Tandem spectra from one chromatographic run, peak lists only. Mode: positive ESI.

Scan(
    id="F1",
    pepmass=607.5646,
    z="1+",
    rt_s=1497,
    mz=[137.0327, 151.1415, 165.1113, 179.1709, 193.1133, 249.1934, 267.2064, 323.3154, 325.3034, 551.2833, 607.5557],
    h=[7, 6, 4, 3, 3, 18, 60, 4, 4, 6, 100]
)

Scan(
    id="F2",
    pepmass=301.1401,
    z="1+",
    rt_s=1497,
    mz=[121.0494, 135.0712, 136.8393, 149.0131, 158.1155, 161.1038, 173.0832, 175.2084, 177.1692, 185.1385, 211.2564, 214.2012, 217.2299, 219.0927, 232.9545, 241.7655, 245.1109, 256.9675, 260.1642, 271.1749, 273.2671, 282.2461, 283.3067, 284.1682],
    h=[3, 20, 26, 10, 8, 7, 6, 11, 21, 33, 7, 13, 19, 16, 4, 23, 53, 4, 4, 23, 3, 20, 100, 5]
)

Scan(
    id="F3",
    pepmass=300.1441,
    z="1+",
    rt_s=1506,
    mz=[95.0391, 99.0033, 106.0848, 113.0408, 128.0855, 135.0748, 137.1012, 157.0714, 163.0649, 180.1203, 181.8682, 187.1753, 204.8969, 212.0844, 213.1904, 215.9597, 225.8385, 227.0678, 239.2880, 241.0784, 241.9768, 245.0737, 255.1260, 264.0841, 270.3146, 273.1572, 282.2391, 283.2246],
    h=[6, 3, 12, 9, 17, 10, 7, 14, 42, 6, 8, 12, 6, 35, 12, 8, 4, 6, 20, 16, 6, 10, 11, 37, 7, 16, 69, 100]
)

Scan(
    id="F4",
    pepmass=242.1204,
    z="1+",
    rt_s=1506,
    mz=[86.9892, 111.0422, 128.0832, 153.9770, 157.0900, 168.0934, 181.9687, 183.1001, 184.1248, 196.1853, 197.2521, 199.9958, 206.2207, 207.1975, 212.7487, 214.2651, 223.0332, 224.1096, 225.1139],
    h=[4, 9, 6, 4, 6, 5, 100, 4, 7, 18, 6, 15, 14, 4, 8, 8, 11, 62, 27]
)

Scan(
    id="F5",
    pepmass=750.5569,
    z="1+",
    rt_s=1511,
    mz=[264.1762, 390.4173, 432.3759, 433.3867, 434.4108, 477.3683, 523.3796, 549.5529, 576.5681, 614.6670, 626.6453, 632.6757, 662.8555, 663.4859, 665.2378, 671.3389, 672.5386, 690.6382, 691.5965, 692.5376, 704.5495, 705.8577, 714.5625, 715.5698, 731.6598, 732.6360, 733.6266, 741.7578],
    h=[13, 14, 91, 100, 32, 10, 8, 15, 9, 17, 23, 45, 11, 13, 12, 17, 9, 31, 11, 13, 9, 11, 14, 38, 30, 77, 37, 9]
)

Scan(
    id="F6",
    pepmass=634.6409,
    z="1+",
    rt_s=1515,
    mz=[252.2687, 253.2724, 264.2689, 265.2721, 266.2754, 282.2795, 283.2827, 284.2855, 368.3892, 616.6377, 634.6447],
    h=[9, 12, 75, 100, 27, 16, 23, 7, 9, 18, 6]
)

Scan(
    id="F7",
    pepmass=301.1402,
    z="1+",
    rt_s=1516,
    mz=[95.0658, 97.0992, 106.1167, 119.0954, 122.8548, 147.1290, 163.9311, 171.0443, 205.1489, 206.1538, 214.2107, 224.2029, 227.2660, 228.1140, 229.2448, 240.2865, 245.1366, 255.2547, 269.1214, 273.2332, 283.2473, 284.1181],
    h=[8, 15, 4, 3, 3, 8, 6, 17, 11, 8, 9, 10, 12, 4, 4, 48, 51, 5, 6, 9, 100, 28]
)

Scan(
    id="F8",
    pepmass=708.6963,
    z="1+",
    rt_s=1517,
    mz=[227.1559, 283.1866, 309.2340, 341.2080, 409.3430, 411.4035, 435.4368, 437.3982, 505.6689, 518.1357, 521.3435, 522.6910, 549.5822, 577.6583, 603.5818, 623.4191, 631.7616, 632.6665, 636.4974, 648.4546, 650.5473, 651.6462, 663.4449, 672.7704, 673.6668, 690.6301, 691.5555, 700.5779],
    h=[8, 7, 7, 31, 24, 26, 11, 7, 7, 7, 6, 7, 10, 9, 19, 6, 7, 90, 7, 9, 100, 12, 10, 15, 14, 48, 46, 9]
)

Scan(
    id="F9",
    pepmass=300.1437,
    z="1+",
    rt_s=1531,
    mz=[97.9858, 105.9822, 124.1605, 134.1253, 154.1704, 156.0328, 179.1114, 189.1132, 211.0143, 213.0107, 215.0297, 216.0054, 223.2757, 225.0638, 236.2893, 240.1499, 245.0603, 257.1883, 258.1564, 258.9067, 276.9980, 282.2412, 283.2348],
    h=[12, 12, 4, 9, 13, 6, 11, 9, 33, 16, 3, 6, 7, 9, 18, 24, 23, 6, 10, 14, 22, 100, 92]
)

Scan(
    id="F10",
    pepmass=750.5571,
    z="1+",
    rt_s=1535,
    mz=[432.2396, 451.2913, 453.2831, 463.4100, 465.3317, 477.3021, 479.3274, 491.3723, 493.2784, 505.3378, 507.3015, 519.4514, 533.4721, 535.4597, 547.4260, 549.4065, 561.4693, 563.4816, 575.4538, 589.5432, 603.5276, 625.4373, 626.5771, 663.3857, 715.4579, 731.9153, 732.5510, 733.5571],
    h=[15, 63, 100, 10, 33, 25, 58, 45, 11, 17, 22, 15, 22, 6, 24, 25, 40, 7, 46, 23, 11, 5, 8, 7, 17, 7, 16, 46]
)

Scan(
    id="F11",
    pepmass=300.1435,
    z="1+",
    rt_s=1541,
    mz=[135.0999, 159.9342, 171.9036, 239.8293, 242.2338, 258.1861, 264.2461, 264.9683, 282.1210, 283.2252],
    h=[5, 20, 9, 15, 22, 5, 7, 7, 100, 16]
)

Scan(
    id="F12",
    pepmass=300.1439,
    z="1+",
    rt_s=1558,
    mz=[96.1004, 97.0400, 102.1217, 109.0872, 111.1249, 121.9722, 124.9544, 143.9581, 152.0549, 172.9998, 200.1023, 203.9990, 210.0740, 210.7985, 211.9959, 226.2488, 240.1248, 241.0869, 242.9977, 254.0851, 256.0980, 259.0880, 266.1600, 269.0618, 282.0897, 283.1194],
    h=[5, 4, 4, 9, 8, 7, 13, 13, 14, 7, 9, 4, 7, 16, 13, 27, 17, 13, 9, 46, 22, 25, 11, 6, 100, 84]
)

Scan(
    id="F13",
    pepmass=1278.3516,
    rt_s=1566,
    mz=[266.0131, 267.0115, 280.9563, 283.0339, 295.0275, 298.9530, 325.0302, 326.0174, 326.9901, 340.9407, 342.0312, 342.9503, 355.0002, 355.9874, 356.9969, 358.9711, 416.2370, 428.9758, 430.0998, 430.9903, 503.0278, 504.0818, 505.0679, 1225.0223, 1244.1116, 1259.8367, 1260.7502, 1261.4000],
    h=[8, 6, 40, 7, 9, 5, 12, 8, 22, 38, 14, 17, 95, 30, 36, 10, 6, 100, 33, 31, 43, 23, 10, 9, 10, 25, 26, 6]
)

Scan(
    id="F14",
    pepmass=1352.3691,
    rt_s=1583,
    mz=[280.9980, 282.0970, 324.9453, 325.8619, 326.9095, 328.8958, 341.0180, 341.9835, 343.0044, 345.9374, 354.9785, 355.9823, 356.9995, 359.0670, 415.0145, 428.9926, 429.9577, 431.0282, 501.7948, 502.9926, 504.0830, 504.9886, 579.0578, 1123.9540, 1277.9285, 1292.9916, 1333.6786, 1334.8621],
    h=[26, 11, 19, 9, 6, 6, 56, 12, 12, 4, 70, 34, 36, 6, 9, 100, 47, 37, 5, 34, 23, 16, 8, 5, 6, 7, 21, 13]
)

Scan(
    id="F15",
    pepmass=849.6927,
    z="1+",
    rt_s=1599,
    mz=[547.4703, 567.4829, 569.4658, 570.4407, 571.4550, 573.5042, 595.4689, 599.5138, 621.4888, 622.4407, 623.5059, 849.6885],
    h=[8, 6, 75, 4, 3, 3, 26, 5, 44, 3, 4, 100]
)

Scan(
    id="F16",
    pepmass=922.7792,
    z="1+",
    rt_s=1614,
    mz=[573.4950, 575.5369, 576.5284, 577.5197, 597.4928, 599.4911, 600.5134, 601.5173, 623.5344, 624.6790, 625.5426, 627.5428, 648.5071, 649.5295, 651.5599, 887.7380, 905.0375, 905.7668],
    h=[7, 14, 26, 17, 3, 20, 6, 14, 14, 4, 28, 6, 6, 5, 7, 7, 12, 100]
)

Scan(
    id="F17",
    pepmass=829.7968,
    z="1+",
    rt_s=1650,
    mz=[95.0850, 107.9182, 113.8547, 116.8474, 173.8855, 208.0344, 225.2202, 250.1136, 327.8171, 392.8530, 406.1994, 420.3301, 523.4724, 570.5485, 604.1763, 691.1096, 785.9776],
    h=[9, 5, 5, 5, 5, 5, 6, 5, 5, 5, 5, 5, 39, 100, 6, 4, 5]
)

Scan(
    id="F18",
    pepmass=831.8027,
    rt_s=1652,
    mz=[523.4020, 524.4077, 525.3881, 549.3752, 570.5251, 571.5077, 572.4680, 575.4100, 577.5353, 603.4161, 814.6873],
    h=[10, 33, 33, 7, 25, 87, 100, 13, 5, 5, 8]
)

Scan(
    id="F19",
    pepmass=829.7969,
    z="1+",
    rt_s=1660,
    mz=[95.0853, 109.1010, 225.2213, 272.2968, 299.2572, 523.4720, 570.5478],
    h=[7, 4, 11, 8, 3, 46, 100]
)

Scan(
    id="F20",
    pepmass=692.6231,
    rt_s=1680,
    mz=[178.9895, 369.3340, 370.2902, 371.3215, 386.9928, 459.3501, 633.7958, 635.3586, 656.7200, 657.6136, 674.6432, 675.6020],
    h=[3, 41, 100, 91, 12, 4, 8, 3, 5, 6, 17, 48]
)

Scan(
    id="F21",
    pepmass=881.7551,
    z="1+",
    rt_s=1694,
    mz=[575.5508, 577.5214, 579.6265, 597.5131, 598.5845, 599.5219, 600.5228, 601.5114, 602.5494, 603.5522, 624.6173, 625.5300, 626.5101, 881.7646],
    h=[3, 11, 3, 20, 5, 83, 10, 13, 3, 10, 3, 73, 8, 100]
)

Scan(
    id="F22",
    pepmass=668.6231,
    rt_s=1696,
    mz=[369.3264, 370.3045, 371.3326, 651.6645],
    h=[46, 100, 57, 9]
)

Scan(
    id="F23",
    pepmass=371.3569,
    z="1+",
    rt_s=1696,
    mz=[135.0293, 136.1062, 147.0986, 148.0688, 161.0871, 162.1114, 175.2039, 176.1122, 189.1312, 190.1478, 203.1974, 204.2181, 215.1415, 216.1469, 230.1863, 234.1884, 243.1635, 244.2065, 245.2444, 248.2112, 258.2571, 259.2626, 260.2326, 261.2324, 274.2712, 275.2766, 288.2735, 289.3080],
    h=[33, 34, 34, 32, 41, 37, 26, 27, 26, 34, 26, 39, 30, 46, 31, 33, 43, 100, 43, 26, 44, 50, 63, 34, 49, 28, 55, 33]
)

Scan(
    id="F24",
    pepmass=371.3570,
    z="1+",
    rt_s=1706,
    mz=[135.0041, 136.0420, 146.9942, 148.0540, 149.0666, 161.0551, 162.0778, 163.0571, 176.0814, 190.1211, 204.1479, 205.1252, 216.1660, 217.0866, 230.1596, 234.1890, 235.1824, 243.2202, 244.1903, 245.1643, 258.1932, 259.2281, 260.2198, 261.2247, 274.2368, 275.2193, 288.2307, 289.2616],
    h=[54, 45, 51, 48, 40, 51, 75, 36, 39, 39, 49, 41, 50, 35, 43, 62, 43, 39, 100, 85, 63, 61, 81, 55, 55, 50, 63, 64]
)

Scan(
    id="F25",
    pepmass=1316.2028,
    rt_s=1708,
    mz=[668.6236, 722.4221, 911.8243, 1008.5579, 1183.9100, 1184.6854, 1207.1511, 1207.9359, 1225.8967, 1229.2765, 1256.3501, 1258.3207, 1263.4609, 1266.8271, 1280.1193, 1284.7749, 1297.8441, 1298.9814, 1299.8330],
    h=[3, 7, 6, 3, 3, 4, 4, 9, 10, 4, 7, 4, 4, 9, 5, 3, 100, 52, 6]
)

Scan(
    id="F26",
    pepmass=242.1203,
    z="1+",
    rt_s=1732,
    mz=[98.1070, 106.0804, 131.1221, 142.1432, 145.9929, 159.1129, 160.0907, 169.1277, 178.1729, 181.0913, 182.0505, 182.9959, 184.0721, 185.1367, 195.9518, 200.0926, 206.0744, 223.0756, 224.1682, 225.1667],
    h=[11, 4, 4, 8, 4, 7, 4, 25, 3, 6, 100, 10, 8, 4, 9, 15, 9, 4, 48, 17]
)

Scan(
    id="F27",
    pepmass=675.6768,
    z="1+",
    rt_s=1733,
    mz=[147.1176, 161.1322, 237.8397, 267.9274, 278.8994, 278.9125, 305.2451, 306.2489, 307.2513, 368.6902, 369.3546, 370.3547, 371.3590, 524.8573],
    h=[10, 8, 7, 7, 6, 6, 69, 100, 36, 7, 13, 27, 17, 7]
)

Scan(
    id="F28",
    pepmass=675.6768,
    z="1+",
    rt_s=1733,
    mz=[229.2018, 305.1567, 306.1706, 307.2448, 369.3529, 370.2888, 371.4415, 657.6041],
    h=[4, 87, 100, 35, 27, 4, 5, 6]
)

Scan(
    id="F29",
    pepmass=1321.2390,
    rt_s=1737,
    mz=[573.5824, 625.2142, 703.6974, 727.4304, 826.6777, 828.9146, 873.8281, 878.5775, 923.0905, 1064.9351, 1135.2617, 1175.9564, 1191.0486, 1261.1989, 1266.9457, 1275.2892, 1285.3173, 1291.7104, 1301.0520, 1301.9923, 1303.3824, 1304.3745],
    h=[24, 11, 12, 35, 23, 11, 12, 5, 11, 10, 17, 10, 16, 25, 27, 16, 17, 37, 6, 23, 100, 41]
)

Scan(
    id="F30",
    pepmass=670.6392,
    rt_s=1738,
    mz=[244.1885, 291.1548, 303.1364, 369.4099, 370.2465, 371.3117, 425.3153, 513.2007, 539.3642, 583.1898, 610.4094, 611.4518, 624.7516, 625.4900, 652.6950, 653.4864],
    h=[3, 3, 100, 16, 36, 17, 3, 4, 7, 3, 6, 5, 8, 5, 8, 16]
)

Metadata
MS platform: LTQ Velos ETD
Method: LC-MS/MS lipidomics positive mode
Run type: pooled QC
Title: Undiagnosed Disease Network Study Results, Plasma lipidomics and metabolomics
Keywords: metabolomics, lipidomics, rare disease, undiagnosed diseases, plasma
